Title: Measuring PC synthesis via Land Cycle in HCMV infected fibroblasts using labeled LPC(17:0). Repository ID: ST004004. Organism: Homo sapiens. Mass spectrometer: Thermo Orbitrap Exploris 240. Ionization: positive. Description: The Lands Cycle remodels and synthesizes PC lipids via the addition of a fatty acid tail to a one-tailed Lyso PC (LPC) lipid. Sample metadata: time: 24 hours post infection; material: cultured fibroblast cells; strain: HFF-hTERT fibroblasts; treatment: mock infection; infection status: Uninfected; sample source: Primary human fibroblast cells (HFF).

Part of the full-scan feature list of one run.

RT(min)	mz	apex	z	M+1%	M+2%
1.92	221.1170	1.0e5	-	-	-
1.92	489.2247	9.5e4	-	-	-
1.92	293.1745	8.2e4	-	-	-
1.92	206.1306	6.3e4	-	-	-
1.92	605.3274	5.3e4	-	-	-
1.92	279.1590	4.9e4	-	-	-
1.93	209.1172	1.5e5	-	-	-
1.93	484.2691	1.4e5	-	-	-
1.93	660.5080	6.8e4	-	-	-
1.93	658.5109	6.7e4	-	-	-
1.93	255.1590	6.6e4	-	-	-
1.93	295.1904	6.6e4	-	-	-
1.93	716.4691	6.2e4	-	-	-
1.93	281.1745	5.9e4	-	-	-
1.95	259.1692	8.4e4	-	-	-
1.95	484.6353	5.7e4	-	-	-
1.95	718.4663	5.6e4	-	-	-
1.95	424.6796	5.5e4	-	-	-
1.95	269.1747	5.1e4	-	-	-
1.96	277.1797	1.1e5	-	-	-
1.96	218.1539	6.8e4	-	-	-
1.96	305.2110	5.4e4	-	-	-
1.98	285.1331	3.2e5	-	-	-
1.98	323.1852	2.6e5	1	26	-
1.98	414.2850	2.3e5	1	24	-
1.98	484.2883	1.7e5	-	-	-
1.98	397.2585	1.5e5	1	28	-
1.98	818.3585	1.5e5	1	42	-
1.98	483.2919	8.4e4	1	37	-
1.98	277.1434	7.0e4	-	-	-
1.98	489.2437	6.5e4	-	-	-
1.98	461.2108	6.2e4	-	-	-
1.98	366.7210	6.0e4	-	-	-
1.98	308.7623	5.9e4	-	-	-
1.99	341.1958	3.8e5	1	24	-
1.99	439.2850	2.1e5	1	18	-
1.99	483.3527	7.4e4	-	-	-
1.99	281.1019	6.7e4	-	-	-
1.99	444.2403	5.8e4	-	-	-
1.99	435.2143	5.2e4	-	-	-
1.99	312.1886	5.1e4	-	-	-
2.00	445.2368	2.3e5	-	-	-
2.00	720.4631	5.2e4	-	-	-
2.02	286.1365	5.1e4	-	-	-
2.03	498.3788	6.9e4	-	-	-
2.03	542.5939	5.9e4	-	-	-
2.06	541.3946	1.0e5	1	31	-
2.06	446.2400	5.9e4	-	-	-
2.06	251.1641	5.0e4	-	-	-
2.07	304.2998	1.0e5	-	-	-
2.11	343.2954	9.0e4	1	24	-
2.11	209.0597	6.0e4	-	-	-
2.11	321.1671	5.7e4	-	-	-
2.14	599.4364	6.3e4	-	-	-
2.17	249.1825	2.5e5	-	-	-
2.17	277.1797	6.9e4	-	-	-
2.17	253.1798	4.9e4	-	-	-
2.18	744.4526	5.7e4	-	-	-
2.19	343.1313	6.6e4	-	-	-
2.24	209.1900	5.7e5	1	16	-
2.24	617.4662	3.2e5	1	20	-
2.28	431.2193	5.8e4	1	40	-
2.30	322.1801	7.8e4	-	-	-
2.30	409.2373	6.2e4	-	-	-
2.32	675.5079	2.9e5	1	20	-
2.32	368.2413	1.7e5	1	16	-
2.34	214.9176	6.8e4	-	-	-
2.36	367.2380	6.1e5	-	-	-
2.36	594.1606	6.5e4	1	36	-
2.36	241.1582	5.4e4	-	-	-
2.37	265.1798	6.6e4	-	-	-
2.45	556.2751	5.3e4	-	-	-
2.47	273.0909	1.2e5	1	22	-
2.52	484.2542	2.6e5	1	28	-
2.52	299.1615	5.9e4	-	-	-
2.54	277.1798	1.0e5	-	-	-
2.55	221.1172	7.6e4	-	-	-
2.59	732.5464	3.2e5	1	46	-
2.59	289.2162	5.4e4	-	-	-
2.61	395.2065	5.0e4	-	-	-
2.63	287.2005	5.6e4	-	-	-
2.69	390.1701	8.4e4	1	29	-
2.87	516.2434	1.8e5	1	45	10
2.87	790.5880	1.4e5	1	48	-
2.88	277.1797	9.0e4	-	-	-
2.92	200.2009	2.9e5	1	21	-
2.92	675.4186	6.9e4	-	-	-
2.96	237.1849	8.1e4	1	20	-
2.98	357.1470	1.9e5	1	18	-
2.99	631.8943	6.0e4	-	-	-
3.03	796.5409	7.7e4	-	-	-
3.03	631.3925	7.3e4	-	-	-
3.04	609.3793	9.3e4	2	81	-
3.06	345.1848	2.1e5	1	27	-
3.07	587.8681	5.8e4	-	-	-
3.09	752.5148	9.1e4	-	-	-
3.11	708.4888	1.2e5	1	43	-
3.13	587.3664	1.1e5	-	-	-
3.13	565.8549	6.6e4	-	-	-
3.15	664.4629	1.5e5	1	40	-
3.17	848.6294	6.7e4	-	-	-
3.18	620.4366	1.5e5	1	34	-
3.18	543.3402	8.2e4	2	70	-
3.18	521.3271	6.7e4	2	63	-
3.20	301.1409	8.8e4	-	-	-
3.22	499.3140	6.7e4	-	-	-
3.22	980.5929	6.0e4	1	61	-
3.25	399.2507	2.7e5	1	23	-
3.25	332.3311	1.2e5	-	-	-
3.25	576.4105	1.2e5	1	35	-
3.25	565.3532	1.0e5	-	-	-
3.26	936.5664	7.5e4	1	57	-
3.30	892.5404	7.1e4	1	55	-
3.32	371.1627	1.9e5	-	-	-
3.32	349.1807	5.6e4	-	-	-
3.33	532.3844	9.1e4	1	32	-
3.41	848.5144	7.8e4	-	-	-
3.44	804.4886	7.9e4	1	44	-
3.54	760.4624	5.9e4	-	-	-
3.59	542.3242	7.2e4	1	40	-
3.65	500.2772	1.1e5	-	-	-
3.70	716.4365	4.8e4	-	-	-
3.96	570.3189	7.5e4	1	35	-
3.99	329.2110	2.3e5	-	-	-
3.99	810.5565	5.7e4	-	-	-
4.03	494.3241	1.5e5	1	32	-
4.06	678.4781	1.3e5	-	-	-
4.06	425.2146	1.1e5	-	-	-
4.06	403.2326	9.4e4	1	28	-
4.07	635.4556	5.4e4	-	-	-
4.09	722.5043	1.2e5	-	-	-
4.09	330.2144	6.0e4	-	-	-
4.09	528.2719	5.1e4	-	-	-
4.11	766.5302	1.1e5	-	-	-
4.13	679.4816	5.5e4	-	-	-
4.15	284.3310	6.2e4	-	-	-
4.15	723.5078	5.0e4	-	-	-
4.17	634.4521	1.4e5	-	-	-
4.18	590.4260	1.2e5	-	-	-
4.18	386.1817	6.5e4	-	-	-
4.20	504.2990	5.2e4	-	-	-
4.21	522.3188	1.3e5	-	-	-
4.21	363.1964	6.1e4	-	-	-
4.22	568.3395	1.8e5	1	43	-
4.22	540.2397	5.1e4	-	-	-
4.24	524.2747	6.3e5	-	-	-
4.24	526.2927	5.5e5	1	33	7
4.24	385.1784	2.1e5	-	-	-
4.24	549.2780	8.9e4	-	-	-
4.24	520.3397	8.4e4	1	34	-
4.24	688.5199	5.6e4	-	-	-
4.24	614.2437	5.0e4	-	-	-
4.25	546.2566	3.1e5	1	29	6
4.25	546.3999	8.8e4	-	-	-
4.25	749.4624	5.3e4	1	51	-
4.26	385.2737	2.0e5	1	26	-
4.26	727.9512	9.3e4	-	-	-
4.26	608.2269	5.8e4	1	37	-
4.28	548.2746	3.3e5	-	-	-
4.28	525.2780	2.2e5	1	12	-
4.29	284.2947	3.1e5	-	-	-
4.29	644.4939	6.0e4	-	-	-
4.29	749.9641	5.0e4	-	-	-
4.31	570.2565	1.5e5	-	-	-
4.31	705.9383	1.1e5	-	-	-
4.32	361.2737	2.6e5	1	28	-
4.32	566.3215	7.0e4	-	-	-
4.33	661.4104	2.5e5	1	42	-
4.33	683.4232	1.9e5	2	84	-
4.33	596.3344	1.6e5	-	-	-
4.33	727.4494	9.3e4	-	-	-
4.33	372.1594	9.0e4	-	-	-
4.33	600.4680	7.3e4	-	-	-
4.33	258.2700	4.9e4	-	-	-
4.35	554.2874	3.4e5	-	-	-
4.35	705.4363	1.3e5	1	45	-
4.35	389.2687	1.2e5	-	-	-
4.35	400.3422	1.2e5	1	29	-
4.36	639.3973	2.9e5	2	84	-
4.36	576.2693	1.6e5	1	32	-
4.36	360.3625	1.2e5	1	32	-
4.36	273.0909	1.1e5	-	-	-
4.36	390.1700	6.6e4	-	-	-
4.36	508.3397	5.4e4	-	-	-
4.37	574.2513	2.2e5	1	31	-
4.37	661.9121	1.9e5	1	22	-
4.37	311.1793	1.3e5	-	-	-
4.39	315.1743	3.7e5	1	31	-
4.39	555.2908	1.3e5	-	-	-
4.39	556.4417	8.2e4	-	-	-
4.39	636.2216	5.1e4	-	-	-
4.39	597.3379	4.9e4	-	-	-
4.40	530.2876	6.0e5	1	32	-
4.40	617.3843	3.6e5	2	65	-
4.40	552.2695	3.1e5	1	34	-
4.40	529.3117	1.0e5	-	-	-
4.40	399.3581	6.5e4	-	-	-
4.40	571.3586	5.9e4	-	-	-
4.42	595.3711	3.1e5	1	31	-
4.42	598.2514	1.0e5	-	-	-
4.43	1172.7078	5.6e4	1	80	-
4.44	573.3581	2.6e5	2	97	-
4.44	550.2902	1.5e5	-	-	-
4.44	548.3346	7.2e4	-	-	-
4.44	296.2946	7.0e4	-	-	-
4.44	702.5355	5.6e4	-	-	-
4.46	528.3083	2.7e5	-	-	-
4.46	595.8730	2.2e5	1	17	-
4.46	1084.6559	1.3e5	1	85	-
4.46	690.4570	1.3e5	-	-	-
4.46	387.2893	1.2e5	-	-	-
4.46	1128.6819	1.2e5	1	51	-
4.46	346.3315	7.7e4	-	-	-
4.46	512.4156	7.1e4	-	-	-
4.47	570.3551	1.7e5	-	-	-
4.47	572.2722	8.4e4	-	-	-
4.48	228.2321	2.0e5	1	19	-
4.48	896.4624	1.2e5	1	53	-
4.48	325.2348	1.2e5	-	-	-
4.48	454.2927	8.8e4	-	-	-
4.48	498.3461	7.4e4	-	-	-
4.48	706.4518	6.4e4	-	-	-
4.50	529.3321	1.6e5	2	79	-
4.50	1024.6189	6.9e4	-	-	-
4.50	695.4121	6.6e4	-	-	-
4.50	980.5931	6.4e4	-	-	-
4.50	551.2937	4.8e4	-	-	-
4.51	551.3452	2.2e5	2	67	-
4.51	1041.6326	1.1e5	1	34	-
4.51	482.4050	7.5e4	-	-	-
4.51	468.3894	6.9e4	-	-	-
4.53	223.0636	6.1e4	-	-	-
4.54	546.3553	5.9e5	1	34	-
4.54	363.2893	1.2e5	1	29	-
4.54	507.3190	9.6e4	2	80	-
4.54	336.3259	8.2e4	-	-	-
4.54	892.5401	7.8e4	1	53	-
4.54	691.4603	6.3e4	-	-	-
4.54	467.2620	5.7e4	-	-	-
4.54	424.3632	4.9e4	-	-	-
4.55	996.6029	2.5e5	1	55	23
4.55	648.4231	2.2e5	-	-	-
4.55	1040.6291	1.9e5	-	-	-
4.55	580.3606	1.2e5	1	39	-
4.55	285.2423	9.6e4	-	-	-
4.55	848.5138	5.3e4	1	42	-
4.55	746.5618	5.2e4	-	-	-
4.57	952.5768	3.8e5	1	54	-
4.57	339.2892	2.0e5	1	23	-
4.57	556.3031	1.5e5	-	-	-
4.57	598.3500	1.5e5	1	37	-
4.57	426.3576	1.1e5	1	33	-
4.57	609.3953	1.0e5	-	-	-
4.57	645.2982	7.5e4	-	-	-
4.57	704.5149	5.1e4	-	-	-
4.57	415.2843	5.1e4	-	-	-
4.58	526.2903	3.2e5	-	-	-
4.58	358.3679	2.6e5	1	31	-
4.58	594.3763	2.2e5	1	47	-
4.58	518.3216	1.3e5	-	-	-
4.58	438.3788	1.2e5	-	-	-
4.58	485.3057	7.9e4	-	-	-
4.58	319.2841	7.1e4	-	-	-
4.58	377.3261	7.0e4	-	-	-
4.58	936.5664	6.9e4	1	66	-
4.58	578.4364	6.4e4	-	-	-
4.58	730.5665	5.2e4	-	-	-
4.59	908.5502	2.3e5	1	69	27
4.59	834.2374	8.4e4	-	-	-
4.59	578.2850	7.4e4	-	-	-
4.59	226.0447	7.3e4	-	-	-
4.59	394.3527	7.2e4	-	-	-
4.59	440.3581	5.7e4	-	-	-
4.59	600.2671	4.9e4	-	-	-
4.61	480.3084	6.1e5	1	25	-
4.61	504.3083	4.2e5	1	26	-
4.61	251.0467	9.7e4	-	-	-
4.61	606.3763	9.1e4	-	-	-
4.61	557.3064	6.0e4	-	-	-
4.61	954.5835	5.5e4	-	-	-
4.61	239.0525	5.1e4	-	-	-
4.61	212.0290	4.8e4	-	-	-
4.62	213.0369	3.2e5	1	16	-
4.62	608.3920	3.1e5	-	-	-
4.62	864.5241	2.0e5	1	78	18
4.62	288.9219	1.0e5	-	-	-
4.62	443.4206	8.0e4	-	-	-
4.62	584.3273	5.5e4	-	-	-
4.63	524.3345	4.9e5	1	27	-
4.63	649.4264	9.1e4	-	-	-
4.63	574.3160	5.5e4	-	-	-
4.65	623.3162	1.4e5	-	-	-
4.65	291.0813	9.1e4	-	-	-
4.65	341.3048	9.0e4	-	-	-
4.66	523.3587	5.6e5	1	16	-
4.66	622.4075	2.3e5	-	-	-
4.66	583.3239	1.9e5	-	-	-
4.66	820.4983	1.8e5	1	62	-
4.66	225.0368	1.3e5	-	-	-
4.66	601.3344	9.6e4	1	34	-
4.66	658.5096	8.7e4	-	-	-
4.66	253.0681	6.9e4	-	-	-
4.66	240.0602	6.7e4	-	-	-
4.66	447.3469	5.7e4	-	-	-
4.68	303.2318	9.4e4	-	-	-
4.68	389.3051	6.9e4	-	-	-
4.68	271.1061	6.4e4	-	-	-
4.68	698.4385	6.0e4	-	-	-
4.68	574.2877	5.4e4	-	-	-
4.69	532.3033	1.7e5	-	-	-
4.70	574.3501	2.6e5	1	31	-
4.70	508.3032	2.4e5	1	33	-
4.70	570.4573	1.1e5	1	34	-
4.70	352.3209	1.0e5	-	-	-
4.70	614.4834	8.6e4	1	46	-
4.72	620.3917	2.3e5	1	37	-
4.72	530.3240	1.6e5	1	30	-
4.72	623.4109	8.5e4	-	-	-
4.72	232.0757	7.1e4	-	-	-
4.72	702.3994	5.7e4	-	-	-
4.73	551.3536	2.0e5	-	-	-
4.73	367.2842	1.6e5	-	-	-
4.73	776.4723	1.3e5	1	57	-
4.73	572.3709	8.8e4	1	37	-
4.73	542.4262	8.3e4	1	35	-
4.73	642.3421	7.9e4	-	-	-
4.73	498.4000	7.1e4	-	-	-
4.73	531.2888	6.0e4	-	-	-
4.73	638.4024	5.1e4	-	-	-
4.73	219.2107	5.0e4	-	-	-
4.74	250.0862	9.7e4	-	-	-
4.74	552.3060	9.3e4	-	-	-
4.74	733.4497	6.6e4	-	-	-
4.74	533.3066	6.6e4	-	-	-
4.76	634.4075	3.0e5	1	39	-
4.76	430.3890	1.8e5	1	33	-
4.76	285.2212	1.1e5	1	27	-
4.76	732.4463	8.5e4	-	-	-
4.77	550.3502	5.8e5	-	-	-
4.77	526.4312	8.9e4	-	-	-
4.77	314.3416	6.7e4	-	-	-
4.77	312.3624	6.1e4	-	-	-
4.77	506.3239	5.6e4	-	-	-
4.77	325.1587	5.2e4	-	-	-
4.79	636.4786	6.1e4	2	106	-
4.79	688.4201	5.0e4	-	-	-
4.80	636.4232	2.0e5	1	47	-
4.80	666.4337	8.6e4	-	-	-
4.81	355.2817	9.7e4	-	-	-
4.84	548.3709	1.1e5	1	38	-
4.84	400.3785	7.4e4	-	-	-
4.84	661.4914	7.1e4	1	43	-
4.84	369.3839	6.5e4	1	30	-
4.84	760.5770	5.7e4	1	58	-
4.84	646.4074	5.7e4	-	-	-
4.85	510.3553	7.7e4	-	-	-
4.85	665.4995	6.6e4	2	76	-
4.85	558.3187	5.9e4	-	-	-
4.87	662.4388	2.7e5	1	38	-
4.87	652.4453	1.1e5	-	-	-
4.87	716.5513	1.1e5	1	33	-
4.87	280.2634	7.5e4	-	-	-
4.87	799.5566	5.8e4	-	-	-
4.87	600.3660	5.1e4	-	-	-
4.87	846.6497	5.0e4	-	-	-
4.88	698.4597	1.8e5	1	45	12
4.88	438.2979	5.3e4	-	-	-
4.90	515.3867	2.9e5	-	-	-
4.90	660.4231	1.5e5	-	-	-
4.90	755.5304	1.1e5	1	37	-
4.90	237.2213	5.2e4	-	-	-
4.90	692.4492	5.0e4	-	-	-
4.91	258.2701	1.0e5	-	-	-
4.92	733.5177	1.3e5	2	77	-
4.92	672.5251	1.2e5	1	40	-
4.92	694.5201	4.9e4	-	-	-
4.94	711.5045	2.0e5	2	78	-
4.94	628.4989	1.5e5	1	43	-
4.94	516.3901	8.6e4	-	-	-
4.94	661.4266	5.2e4	-	-	-
4.95	689.4915	2.4e5	2	90	-
4.95	724.4753	1.5e5	1	47	-
4.95	480.3450	7.5e4	-	-	-
4.95	482.3606	6.4e4	1	32	-
4.96	667.4785	5.2e5	2	55	-
4.96	259.2419	2.6e5	1	18	-
4.96	355.0699	8.0e4	-	-	-
4.98	305.2474	2.5e5	1	31	-
4.98	371.1012	1.2e5	1	28	-
4.98	475.2971	1.0e5	-	-	-
4.98	287.2368	9.6e4	-	-	-
4.98	554.1758	7.4e4	-	-	-
4.98	497.2790	6.7e4	-	-	-
4.98	904.6916	5.7e4	1	92	-
4.98	606.4125	5.5e4	-	-	-
4.98	545.3107	5.4e4	-	-	-
4.98	377.1956	4.9e4	-	-	-
4.99	679.4174	1.4e5	1	40	-
4.99	427.3029	8.0e4	-	-	-
5.01	645.4653	6.2e5	2	63	-
